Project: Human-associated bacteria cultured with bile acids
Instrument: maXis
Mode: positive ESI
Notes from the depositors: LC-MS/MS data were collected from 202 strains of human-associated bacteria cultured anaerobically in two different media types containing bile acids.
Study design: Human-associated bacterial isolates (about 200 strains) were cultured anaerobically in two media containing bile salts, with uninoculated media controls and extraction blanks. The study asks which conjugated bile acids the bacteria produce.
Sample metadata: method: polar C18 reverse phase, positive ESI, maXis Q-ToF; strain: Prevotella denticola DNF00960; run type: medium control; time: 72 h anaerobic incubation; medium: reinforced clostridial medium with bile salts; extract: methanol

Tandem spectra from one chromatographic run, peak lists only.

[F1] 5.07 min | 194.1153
81.0504 9%; 84.9394 22%; 97.9725 5%; 99.9282 5%; 107.0314 100%;
108.0382 7%; 115.9404 5%; 117.0172 4%; 119.0554 5%; 120.0597 3%;
135.0273 81%; 136.0317 5%; 136.9050 7%

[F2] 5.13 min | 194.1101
107.0309 40%; 125.0859 5%; 135.0276 100%; 136.9249 4%; 169.1187 7%;
188.0462 4%

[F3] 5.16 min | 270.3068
85.0803 3%; 97.0786 2%; 100.0943 3%; 129.0215 2%; 132.9131 2%;
132.9573 2%; 150.9290 2%; 160.9141 3%; 162.9046 2%; 181.0964 3%;
186.2098 31%; 187.2093 2%; 188.9069 1%; 223.1288 2%; 247.0510 2%;
263.0836 2%; 264.9660 1%; 270.3068 100%

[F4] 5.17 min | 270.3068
85.0821 1%; 100.0581 1%; 102.1099 3%; 109.0464 1%; 114.1094 2%;
120.0633 1%; 167.0287 1%; 180.9148 1%; 184.1936 3%; 186.2085 35%;
187.2140 5%; 199.1228 1%; 199.9770 1%; 211.1065 1%; 263.0922 1%;
268.7916 1%; 270.3064 100%

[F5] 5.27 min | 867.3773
120.0669 5%; 143.0679 5%; 169.1202 4%; 186.1155 5%; 218.9246 4%;
226.9434 6%; 312.9808 5%; 358.8414 5%; 414.8830 7%; 439.1957 5%;
453.1649 100%; 454.1672 38%; 455.1584 21%; 472.2031 7%; 494.8048 5%;
682.7192 4%; 719.7921 5%; 784.8027 6%

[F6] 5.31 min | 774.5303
121.0458 3%; 136.0491 3%; 173.0824 3%; 198.1124 4%; 200.9377 3%;
304.8961 3%; 335.9425 4%; 379.8918 3%; 437.1902 100%; 437.5226 3%;
438.1956 21%; 439.2012 15%; 496.9921 3%; 502.9184 3%; 520.8096 4%;
558.8002 3%; 562.7150 3%; 693.9932 3%

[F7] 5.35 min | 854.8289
132.9736 2%; 158.9494 2%; 200.9417 3%; 211.0497 3%; 298.9919 2%;
310.9229 2%; 437.1904 100%; 438.1918 35%; 439.1981 12%; 440.2002 2%;
537.7155 2%; 662.9333 3%; 676.0468 2%; 719.0320 2%; 780.6667 3%;
800.8905 2%

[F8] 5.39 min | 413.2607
90.9585 9%; 91.0324 15%; 103.0334 6%; 107.0682 10%; 111.0250 11%;
112.0288 8%; 119.0677 93%; 120.0728 28%; 135.0636 5%; 220.9210 8%;
245.9934 8%; 296.8810 10%; 306.8507 12%; 316.9959 10%; 340.6650 13%;
342.8341 6%; 342.8773 6%; 413.2555 100%

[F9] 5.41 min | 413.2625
80.9278 7%; 95.0326 8%; 97.0793 7%; 99.0246 9%; 104.0447 8%;
107.0639 15%; 107.9482 7%; 108.0768 10%; 117.0564 8%; 119.0678 100%;
128.9350 9%; 130.9639 7%; 138.1113 9%; 176.9261 7%; 189.1495 10%;
260.8925 13%; 299.0504 8%; 413.2635 28%

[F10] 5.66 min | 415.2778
93.0481 2%; 147.0998 3%; 148.1053 3%; 163.1375 2%; 175.1319 2%;
187.1385 2%; 195.1253 2%; 203.1622 2%; 215.1693 4%; 219.1599 2%;
221.1451 4%; 276.9298 2%; 357.2727 5%; 358.2762 2%; 359.2866 2%;
396.2394 3%; 413.2251 5%; 415.2777 100%

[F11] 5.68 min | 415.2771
91.0350 2%; 105.0521 2%; 107.0657 2%; 109.0827 4%; 119.0677 3%;
121.0820 2%; 133.0838 2%; 149.1157 5%; 175.1359 5%; 195.1247 2%;
201.1528 2%; 247.1593 4%; 275.1898 2%; 357.2709 14%; 358.2773 3%;
395.2193 3%; 413.2367 5%; 415.2775 100%

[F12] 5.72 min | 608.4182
135.1012 3%; 175.1342 3%; 247.1587 3%; 261.1721 2%; 339.2647 5%;
340.2644 3%; 357.2724 100%; 358.2742 30%; 359.2805 4%; 394.2567 4%;
403.2628 3%; 403.7657 4%; 431.2431 13%; 432.2462 2%; 449.2524 26%;
450.2536 6%; 467.2679 11%; 468.2617 3%

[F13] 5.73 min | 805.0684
357.2737 4%; 415.2774 100%; 416.2809 22%; 417.2850 3%; 433.2884 17%;
434.2921 4%; 608.4191 3%; 608.9208 2%

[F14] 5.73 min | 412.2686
81.0483 6%; 107.0667 8%; 109.0833 7%; 119.0685 5%; 135.1008 9%;
147.1015 5%; 149.1135 7%; 161.1194 15%; 177.1490 6%; 193.1124 5%;
195.1255 10%; 215.1677 7%; 249.1737 6%; 275.1909 9%; 339.2633 8%;
357.2729 100%; 358.2739 20%; 395.2206 13%

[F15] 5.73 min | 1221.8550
437.2592 59%; 438.2639 19%; 455.2694 3%; 823.5390 4%; 824.5507 15%;
825.5505 13%; 826.5428 3%; 827.5487 3%; 829.5596 100%; 830.5630 54%;
831.5639 13%; 832.5682 3%

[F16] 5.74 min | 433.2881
95.0676 6%; 107.0677 7%; 109.0845 6%; 121.0833 6%; 135.1010 11%;
147.1001 7%; 161.1203 10%; 163.1344 6%; 181.1107 9%; 195.1243 6%;
215.1667 8%; 261.1760 10%; 357.2717 66%; 358.2747 20%; 395.2200 33%;
413.2318 66%; 414.2347 16%; 431.2420 100%

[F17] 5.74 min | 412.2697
109.0822 7%; 119.0690 5%; 147.1023 4%; 149.1152 4%; 161.1153 7%;
175.1313 5%; 215.1626 3%; 221.1456 8%; 247.1564 10%; 261.1718 8%;
275.1964 9%; 321.2481 4%; 339.2701 6%; 357.2726 100%; 358.2728 15%;
359.2775 4%; 395.2215 5%; 396.2257 5%

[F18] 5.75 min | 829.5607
415.2787 15%; 416.2758 4%; 433.2899 4%; 437.1890 46%; 437.2606 100%;
438.1949 9%; 438.2631 30%; 439.1923 5%; 439.2687 6%; 627.3997 3%;
629.3903 3%; 633.4225 4%; 635.8913 3%; 756.5110 3%; 757.5171 3%;
825.5795 4%; 826.5445 3%; 829.5620 35%

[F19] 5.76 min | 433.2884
93.0520 8%; 107.0681 10%; 121.0851 9%; 147.1028 8%; 161.1186 17%;
175.1363 6%; 201.1510 7%; 215.1654 12%; 247.1578 8%; 275.1896 10%;
357.2740 100%; 358.2735 39%; 395.2198 30%; 396.2191 8%; 413.2343 48%;
414.2390 15%; 431.2439 97%; 431.3268 9%

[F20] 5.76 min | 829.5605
415.2757 10%; 416.2837 3%; 437.1896 31%; 437.2610 100%; 438.1926 5%;
438.2635 25%; 439.2619 3%; 455.2669 3%; 829.5552 8%

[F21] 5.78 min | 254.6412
81.0500 17%; 93.0502 24%; 95.0661 23%; 107.0675 13%; 110.0879 14%;
121.0830 19%; 135.0981 34%; 143.0369 15%; 170.0710 14%; 179.0674 12%;
184.0802 13%; 197.0908 33%; 207.1116 22%; 216.1162 31%; 225.1212 100%;
234.1266 36%; 243.0816 16%; 243.1337 22%

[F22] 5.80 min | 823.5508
123.0253 6%; 357.2666 6%; 415.2806 18%; 416.2796 11%; 421.6888 6%;
431.2454 32%; 433.2987 6%; 437.1887 17%; 437.2596 71%; 438.2581 11%;
449.2581 36%; 450.2595 19%; 467.2567 22%; 468.2650 7%; 609.2234 6%;
627.3892 10%; 627.8973 26%; 823.5402 100%

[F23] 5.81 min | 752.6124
115.0725 6%; 165.1144 6%; 244.1215 6%; 265.1046 6%; 357.1875 6%;
357.2386 9%; 360.0992 6%; 360.3198 51%; 361.2206 6%; 361.3207 20%;
401.2379 6%; 415.2762 100%; 415.3603 6%; 416.2786 34%; 417.2870 11%;
433.2818 38%; 434.3125 9%; 438.1970 6%

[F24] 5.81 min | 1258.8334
437.2696 2%; 473.2370 100%; 474.2372 27%; 475.2346 31%; 476.2354 12%;
865.5328 6%; 866.5433 3%; 867.5344 3%; 868.5281 3%

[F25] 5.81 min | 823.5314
234.1491 11%; 357.2809 18%; 415.2811 24%; 416.2698 18%; 431.2559 47%;
432.2672 37%; 433.2825 17%; 437.1943 31%; 437.2603 100%; 438.2725 21%;
449.2607 48%; 450.2589 31%; 467.2671 15%; 547.2368 12%; 627.3962 46%;
627.8979 38%; 627.9622 13%; 628.4001 32%

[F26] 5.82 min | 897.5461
393.1635 9%; 437.2613 29%; 439.2712 7%; 443.2224 6%; 489.0126 9%;
508.2940 11%; 581.3346 7%; 609.8774 7%; 612.4014 8%; 657.3033 7%;
671.2675 6%; 732.4237 8%; 751.7335 6%; 847.5278 10%; 851.5400 100%;
852.5547 41%; 852.8986 8%; 853.5511 10%

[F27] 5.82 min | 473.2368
80.9266 13%; 82.9250 6%; 114.0450 6%; 140.0527 8%; 159.1121 7%;
395.2152 31%; 399.2135 6%; 415.2758 100%; 416.2778 46%; 421.3191 6%;
431.2409 29%; 432.2540 10%; 433.2892 14%; 437.2646 9%; 445.4164 6%;
449.2487 26%; 450.2527 11%; 471.1806 9%

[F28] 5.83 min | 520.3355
86.0779 20%; 98.9633 9%; 104.0891 27%; 105.0941 10%; 171.0628 9%;
184.0584 72%; 413.2360 13%; 417.2281 9%; 431.2386 65%; 432.2469 21%;
437.2621 14%; 449.2523 100%; 450.2603 33%; 451.2509 13%; 467.2590 55%;
468.2637 36%; 477.2616 9%; 518.1364 9%

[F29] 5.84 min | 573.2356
159.1026 6%; 234.1122 7%; 276.2049 8%; 396.8559 6%; 424.2046 7%;
432.2355 6%; 433.2915 6%; 437.2585 100%; 438.2555 15%; 440.2486 6%;
440.9989 7%; 445.0373 5%; 449.2480 9%; 455.2745 7%; 484.2667 9%;
498.2403 6%; 505.2522 26%; 531.1674 6%

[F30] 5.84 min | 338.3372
81.0514 35%; 83.0667 37%; 95.0672 25%; 97.0460 29%; 97.0838 63%;
100.0565 68%; 107.0666 31%; 109.0827 32%; 111.0609 23%; 114.0744 35%;
128.0904 41%; 139.0946 22%; 142.1053 31%; 149.1199 71%; 171.1033 28%;
227.1719 24%; 243.1613 24%; 321.2502 100%

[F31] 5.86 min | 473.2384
80.9282 84%; 82.9246 15%; 90.9577 26%; 140.0534 23%; 291.1312 13%;
338.8480 12%; 395.2130 30%; 413.2378 37%; 415.2805 60%; 431.2459 100%;
433.2894 22%; 437.2598 35%; 438.2630 20%; 440.2599 13%; 440.7486 14%;
449.2489 22%; 468.2680 12%; 473.2401 13%

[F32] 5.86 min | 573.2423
236.9130 5%; 268.9833 8%; 298.2918 10%; 298.9383 11%; 299.2119 8%;
366.8956 8%; 419.2489 10%; 437.2601 100%; 438.2580 14%; 438.3388 6%;
447.0627 5%; 471.1942 7%; 495.3291 7%; 505.2503 16%; 506.2573 18%;
512.1873 9%; 519.1724 6%; 547.2288 8%

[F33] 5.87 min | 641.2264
148.9218 7%; 212.8842 9%; 215.0336 7%; 233.1150 9%; 233.1372 10%;
306.9375 8%; 313.2266 10%; 414.9582 8%; 437.2593 100%; 438.2643 27%;
439.2677 10%; 505.2486 28%; 506.2604 17%; 507.2362 9%; 553.2228 7%;
573.2365 8%; 580.1954 8%; 595.1538 10%

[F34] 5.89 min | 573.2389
226.9471 9%; 267.1838 6%; 304.8917 7%; 372.8902 6%; 387.1514 7%;
405.7264 6%; 415.2626 6%; 433.2678 6%; 437.2611 100%; 438.2595 52%;
455.2779 13%; 470.9138 7%; 481.0914 6%; 505.2422 9%; 515.2257 7%;
521.2192 6%; 529.1920 6%; 556.8314 7%

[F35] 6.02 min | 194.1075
105.0505 13%; 107.0301 67%; 121.0867 10%; 124.0699 8%; 132.9348 13%;
135.0288 100%; 136.0343 13%; 139.0960 7%; 152.0302 9%; 153.0381 5%;
154.9223 10%; 194.1071 26%

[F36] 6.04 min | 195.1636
79.0334 9%; 83.0280 6%; 86.0376 11%; 90.9498 6%; 98.0417 11%;
107.0306 32%; 108.0354 27%; 135.0282 100%; 136.0346 5%; 139.0923 6%;
152.0898 5%; 177.0997 6%

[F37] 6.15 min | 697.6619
90.9566 7%; 158.9540 7%; 179.0020 10%; 200.9364 7%; 220.9210 8%;
226.9395 19%; 262.9166 6%; 290.9892 10%; 297.8712 7%; 360.2755 6%;
360.3182 100%; 361.3231 14%; 380.9563 7%; 405.1428 6%; 435.8131 7%;
550.8507 6%; 554.8035 8%; 579.1031 6%

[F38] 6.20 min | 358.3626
79.0341 11%; 80.9773 7%; 81.0466 7%; 86.0461 8%; 90.9587 14%;
93.0214 8%; 102.0776 9%; 107.0180 7%; 119.0372 14%; 129.0551 8%;
135.0996 15%; 149.1238 8%; 151.0570 8%; 187.1355 8%; 247.1582 33%;
253.1134 8%; 317.1239 11%; 358.3615 100%

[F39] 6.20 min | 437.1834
174.9588 8%; 184.8780 11%; 200.9376 9%; 224.1774 6%; 243.0703 9%;
292.9082 12%; 319.2246 15%; 390.8594 6%; 435.3077 11%; 435.3425 12%;
435.6720 13%; 437.1880 100%

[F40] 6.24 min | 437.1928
90.9610 4%; 96.9056 14%; 106.9491 10%; 128.9355 6%; 181.0651 7%;
182.9796 9%; 184.8745 7%; 188.0089 7%; 220.9263 8%; 252.8700 10%;
282.9009 9%; 303.1077 6%; 347.0731 6%; 366.2051 8%; 395.2539 6%;
410.2623 10%; 435.2105 6%; 437.1901 100%

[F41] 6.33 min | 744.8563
90.9561 11%; 134.9849 13%; 200.9391 100%; 200.9819 12%; 226.9427 19%;
265.8942 10%; 328.8817 9%; 336.8701 10%; 336.9281 22%; 360.8580 10%;
404.8304 10%; 404.9079 20%; 415.2720 9%; 426.8226 10%; 442.8715 12%;
610.0424 11%; 655.0677 9%; 728.8628 9%

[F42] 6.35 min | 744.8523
90.9589 31%; 128.9382 10%; 150.0116 9%; 159.9453 11%; 200.9380 100%;
262.8698 11%; 336.9229 75%; 342.0872 9%; 389.8796 9%; 404.9091 21%;
410.2137 9%; 415.2855 11%; 446.8997 9%; 456.8296 11%; 472.8877 28%;
504.3168 11%; 541.2084 11%; 582.8888 10%

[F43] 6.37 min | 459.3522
184.8755 9%; 216.9134 11%; 239.0757 5%; 244.1319 7%; 253.1872 12%;
283.2105 9%; 302.8335 6%; 323.2210 10%; 353.2015 8%; 388.9771 11%;
415.2738 10%; 419.1927 7%; 459.3553 100%

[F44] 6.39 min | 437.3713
81.0515 48%; 83.0588 35%; 107.0623 38%; 128.9355 69%; 135.0624 38%;
149.1260 50%; 159.0703 38%; 175.1350 34%; 176.0248 33%; 179.1544 43%;
184.8781 100%; 221.1001 48%; 233.0102 43%; 252.8600 54%; 256.2547 40%;
303.1156 58%; 349.3022 36%; 385.3054 67%

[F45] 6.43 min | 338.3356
81.0491 43%; 83.0653 100%; 86.0419 24%; 93.0508 50%; 95.0675 60%;
97.0462 52%; 97.0826 52%; 100.0577 46%; 107.0678 24%; 109.0836 33%;
111.0631 30%; 111.1003 32%; 114.0734 31%; 121.0836 26%; 125.0782 26%;
135.1004 37%; 149.1187 38%; 338.3374 30%

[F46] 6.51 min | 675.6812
109.0847 7%; 111.1015 7%; 158.9499 13%; 189.0976 7%; 200.9397 100%;
202.9419 7%; 226.9389 14%; 249.1690 7%; 264.9201 15%; 268.2509 6%;
270.9647 9%; 321.3020 13%; 322.8062 7%; 336.9169 21%; 338.2344 8%;
338.3413 9%; 404.9062 11%; 405.6929 8%

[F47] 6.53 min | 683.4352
90.9584 44%; 119.0684 10%; 135.1008 11%; 149.0264 11%; 195.1258 12%;
200.9449 13%; 226.9393 11%; 242.9302 13%; 243.1101 11%; 261.1459 12%;
343.1204 11%; 348.1381 11%; 348.2292 12%; 359.0236 10%; 644.1865 11%;
646.9175 13%; 663.0453 13%; 683.4293 100%

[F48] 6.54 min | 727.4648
90.9579 11%; 120.0638 9%; 200.9323 10%; 218.9098 9%; 226.9363 10%;
259.9131 9%; 289.1426 8%; 318.8502 10%; 320.0109 8%; 320.8555 17%;
322.8746 10%; 351.1665 9%; 389.8511 8%; 401.2006 10%; 547.0285 12%;
591.3972 10%; 723.9681 8%; 727.4558 100%

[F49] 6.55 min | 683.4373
90.9544 10%; 141.0760 12%; 158.9553 16%; 226.9359 16%; 258.9441 9%;
264.9182 11%; 285.0056 11%; 299.0011 12%; 336.9243 16%; 347.7743 9%;
352.9104 9%; 360.3327 11%; 367.1254 14%; 391.2299 10%; 410.9582 10%;
485.7402 10%; 547.0610 9%; 683.4321 100%

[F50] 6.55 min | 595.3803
106.0682 19%; 162.9608 12%; 174.9402 10%; 175.0220 9%; 184.8741 14%;
185.9318 11%; 186.8797 10%; 207.0778 9%; 213.0425 10%; 227.1142 13%;
252.8675 17%; 254.8738 12%; 285.8405 9%; 321.8489 9%; 479.2952 10%;
501.0921 10%; 593.3632 9%; 595.3846 100%

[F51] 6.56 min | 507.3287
164.9088 10%; 179.0518 7%; 184.8768 11%; 194.9893 9%; 253.0980 6%;
279.8723 10%; 321.1010 8%; 326.8436 9%; 348.1483 8%; 360.2273 7%;
376.2686 11%; 421.2080 16%; 437.1817 14%; 437.2583 14%; 438.1942 11%;
469.3421 9%; 505.3435 7%; 507.3257 100%

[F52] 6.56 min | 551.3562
116.0527 6%; 121.0491 9%; 123.0271 9%; 128.9397 7%; 214.9347 8%;
242.1615 8%; 268.2929 9%; 345.2289 12%; 437.2584 15%; 438.2594 6%;
465.1977 5%; 466.2485 9%; 476.1779 5%; 476.8033 8%; 531.2238 8%;
548.3700 6%; 551.3530 100%

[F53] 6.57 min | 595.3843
90.9580 24%; 119.0677 21%; 129.9392 21%; 184.8768 100%; 199.0846 28%;
200.9402 54%; 252.8666 19%; 260.1080 29%; 283.2607 20%; 302.8430 19%;
311.2932 30%; 312.3187 23%; 314.2473 25%; 320.8548 43%; 338.9471 19%;
414.7687 21%; 550.1467 25%; 572.6613 21%

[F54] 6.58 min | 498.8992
83.0380 11%; 90.9566 45%; 158.9506 59%; 159.9627 10%; 173.0912 9%;
221.1095 9%; 226.9397 100%; 236.1510 10%; 253.1716 8%; 289.2540 9%;
294.9321 9%; 313.2530 9%; 320.8584 11%; 391.1920 9%; 437.2633 8%;
459.2529 8%; 496.2117 8%; 497.2938 9%

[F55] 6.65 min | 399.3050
89.0410 14%; 128.9378 34%; 150.0438 9%; 224.8899 6%; 227.0750 9%;
231.0057 7%; 333.7655 8%; 334.8872 7%; 397.2732 7%; 399.3021 100%

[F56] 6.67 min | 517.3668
91.0334 6%; 109.0802 7%; 181.0790 9%; 185.8812 7%; 216.9137 7%;
217.0807 8%; 224.8688 4%; 244.8353 4%; 284.2449 4%; 285.1610 5%;
285.2692 7%; 347.2548 5%; 384.7520 5%; 417.1820 5%; 434.2842 5%;
474.3145 4%; 514.8220 4%; 517.3725 100%

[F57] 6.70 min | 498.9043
83.0408 7%; 90.9576 67%; 124.9790 6%; 158.9511 100%; 184.8757 26%;
211.0140 6%; 212.2256 7%; 226.9448 10%; 252.8732 8%; 283.2515 8%;
307.0117 6%; 313.2913 6%; 361.2262 6%; 453.2574 18%; 454.2588 6%;
496.3384 6%; 496.8202 7%; 497.2769 7%

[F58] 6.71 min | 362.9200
90.9576 100%; 96.9758 7%; 158.9499 79%; 181.1079 4%; 184.8725 7%;
226.9482 23%; 249.1004 6%; 252.8597 5%; 273.1696 7%; 297.2386 7%;
319.1867 7%; 335.1389 6%; 343.2146 5%; 360.1702 7%; 361.2016 4%;
361.2697 16%

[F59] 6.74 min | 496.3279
82.9914 8%; 83.0431 8%; 90.9574 62%; 158.9491 86%; 184.8814 11%;
216.9429 10%; 226.9389 100%; 230.2361 13%; 241.2245 7%; 277.1241 9%;
294.8615 10%; 325.2986 9%; 357.1125 10%; 359.1134 8%; 493.2466 12%;
493.2794 15%; 494.5631 14%; 496.3283 46%

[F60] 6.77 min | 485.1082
80.9262 40%; 90.9555 52%; 119.0692 35%; 128.9363 21%; 158.9458 21%;
210.0408 33%; 213.9886 18%; 223.0164 22%; 228.2211 72%; 235.1942 21%;
275.0758 23%; 284.2626 22%; 315.1546 19%; 321.1101 22%; 437.2607 59%;
439.2707 32%; 482.3164 28%; 485.1071 100%

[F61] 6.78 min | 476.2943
201.9412 5%; 238.1338 4%; 249.1306 4%; 266.1679 3%; 273.0956 3%;
309.1103 4%; 342.1276 4%; 349.3085 3%; 375.2225 4%; 396.1578 3%;
406.3149 3%; 415.3100 3%; 420.2339 11%; 422.2407 3%; 473.3030 4%;
473.3476 12%; 474.2752 15%; 476.2957 100%

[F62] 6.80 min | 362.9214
90.9569 100%; 91.9609 5%; 158.9494 47%; 172.1013 6%; 211.0620 6%;
226.9404 33%; 258.8486 6%; 268.2926 7%; 302.0680 7%; 361.1503 9%;
361.2558 6%

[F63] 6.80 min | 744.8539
83.0429 8%; 200.9078 4%; 200.9404 100%; 226.9423 11%; 238.9223 5%;
239.1732 6%; 255.9719 5%; 286.0330 6%; 336.9193 34%; 338.9193 6%;
358.8349 5%; 404.9070 24%; 437.1878 6%; 446.9035 6%; 472.9088 6%;
473.1982 4%; 582.7998 4%; 606.5684 5%

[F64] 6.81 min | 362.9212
81.0487 5%; 90.9572 100%; 91.9615 5%; 96.0688 4%; 149.1023 3%;
157.0828 4%; 158.9500 24%; 159.9536 4%; 164.0203 3%; 209.0533 4%;
212.9957 4%; 226.9408 25%; 227.0119 3%; 277.0691 3%; 278.0934 4%;
317.1994 3%; 322.1762 3%; 361.2659 3%

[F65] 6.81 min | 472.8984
90.9568 6%; 158.9460 10%; 159.9520 6%; 172.1157 8%; 183.8982 5%;
184.8824 6%; 200.9399 100%; 201.9399 7%; 212.0297 7%; 212.2308 9%;
216.9587 7%; 254.2512 6%; 255.2061 5%; 303.1535 7%; 391.2018 5%;
471.3259 21%

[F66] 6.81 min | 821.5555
90.9588 17%; 158.9470 15%; 174.9428 15%; 184.0635 16%; 200.9387 26%;
215.0454 10%; 226.9411 16%; 276.9341 8%; 336.9204 12%; 358.1102 8%;
378.9094 9%; 427.2356 9%; 468.8761 8%; 501.1657 10%; 648.7867 11%;
749.5573 10%; 771.8255 9%; 821.5634 100%

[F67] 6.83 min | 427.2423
90.9573 100%; 108.0723 8%; 109.0852 6%; 123.0979 7%; 158.9481 70%;
180.1718 6%; 189.0022 12%; 220.1746 9%; 226.9401 30%; 240.2208 7%;
242.8450 12%; 274.9503 7%; 289.0896 12%; 301.1319 8%; 308.9648 8%;
315.1148 10%; 357.1432 17%; 367.2404 7%

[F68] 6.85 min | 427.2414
82.0550 5%; 85.0837 6%; 90.9575 100%; 110.0894 15%; 158.9508 63%;
175.1351 5%; 188.9591 6%; 226.9414 8%; 226.9570 10%; 228.9860 6%;
233.1750 7%; 279.1140 10%; 295.1323 5%; 311.2898 5%; 360.1405 6%;
381.1595 5%; 407.3256 5%; 427.2392 21%

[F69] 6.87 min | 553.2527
83.0426 3%; 105.0166 3%; 107.0291 3%; 181.0756 4%; 216.9157 5%;
296.3183 3%; 298.3412 5%; 307.1344 3%; 330.8617 3%; 351.2391 3%;
419.1762 12%; 420.1734 3%; 521.8031 3%; 550.6282 23%; 551.2443 3%;
551.3392 3%; 551.6312 26%; 553.2535 100%

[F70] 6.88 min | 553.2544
133.0819 2%; 139.0165 2%; 184.8824 3%; 226.9373 2%; 280.1448 2%;
283.2528 4%; 286.3073 2%; 287.0747 1%; 419.1779 6%; 420.1872 2%;
509.3918 2%; 518.3598 2%; 525.2639 2%; 550.6232 22%; 551.1211 2%;
551.3445 2%; 551.6301 18%; 553.2542 100%

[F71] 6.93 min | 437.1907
128.9371 15%; 135.0613 8%; 158.9535 5%; 168.1020 6%; 169.0841 6%;
184.8772 41%; 185.8681 7%; 191.0861 6%; 216.1749 6%; 230.2309 7%;
271.1192 8%; 305.1472 5%; 319.2108 8%; 367.2152 8%; 368.1754 8%;
372.1552 5%; 435.2220 15%; 437.1872 100%

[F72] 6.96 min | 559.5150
90.9527 9%; 109.0870 4%; 173.0105 4%; 173.0385 3%; 174.9362 4%;
182.8795 4%; 200.9405 4%; 218.0588 4%; 218.9835 4%; 226.9406 10%;
238.9184 3%; 256.2426 3%; 284.2859 4%; 296.2783 3%; 357.1420 8%;
556.2632 3%; 557.4744 3%; 559.5147 100%

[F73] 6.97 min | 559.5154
90.9573 10%; 125.0058 4%; 128.9485 5%; 158.9516 12%; 200.9406 6%;
216.9096 6%; 221.9070 3%; 226.8716 7%; 226.9353 3%; 285.8145 3%;
288.9487 3%; 327.1227 4%; 359.1312 3%; 377.2031 4%; 405.2495 4%;
524.8252 4%; 557.3173 6%; 559.5178 100%

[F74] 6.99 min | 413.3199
90.9613 6%; 119.0689 23%; 130.9814 5%; 147.1018 6%; 158.9498 19%;
162.9247 7%; 173.0821 9%; 181.1579 6%; 199.0427 12%; 210.0425 7%;
258.9431 7%; 317.1261 6%; 328.1329 6%; 355.1662 5%; 360.0150 7%;
371.1759 13%; 411.2007 8%; 413.3201 100%

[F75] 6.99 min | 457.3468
90.9585 6%; 119.0734 10%; 120.9715 5%; 165.1077 4%; 184.8762 33%;
209.0089 6%; 227.0960 6%; 232.9039 8%; 237.0943 6%; 253.8713 5%;
273.0965 8%; 295.1999 10%; 359.1348 6%; 436.3805 4%; 454.4861 7%;
455.2685 13%; 457.3454 100%

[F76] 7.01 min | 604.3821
128.9350 12%; 132.9510 4%; 200.9409 100%; 226.9388 18%; 228.9463 6%;
242.8353 7%; 268.9845 4%; 310.9189 6%; 336.9172 8%; 352.8289 6%;
378.9052 5%; 403.1384 5%; 404.8777 4%; 548.3087 8%; 562.0234 5%;
602.3632 12%; 602.5600 7%; 604.3820 100%

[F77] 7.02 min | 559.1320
80.9277 6%; 82.9276 2%; 90.9592 10%; 200.9385 3%; 216.9158 3%;
223.0557 3%; 225.0560 4%; 226.9436 4%; 283.2544 7%; 301.1993 3%;
311.2861 10%; 319.1191 2%; 357.1383 2%; 365.1982 3%; 453.2616 3%;
555.2531 2%; 557.4205 3%; 559.1306 100%
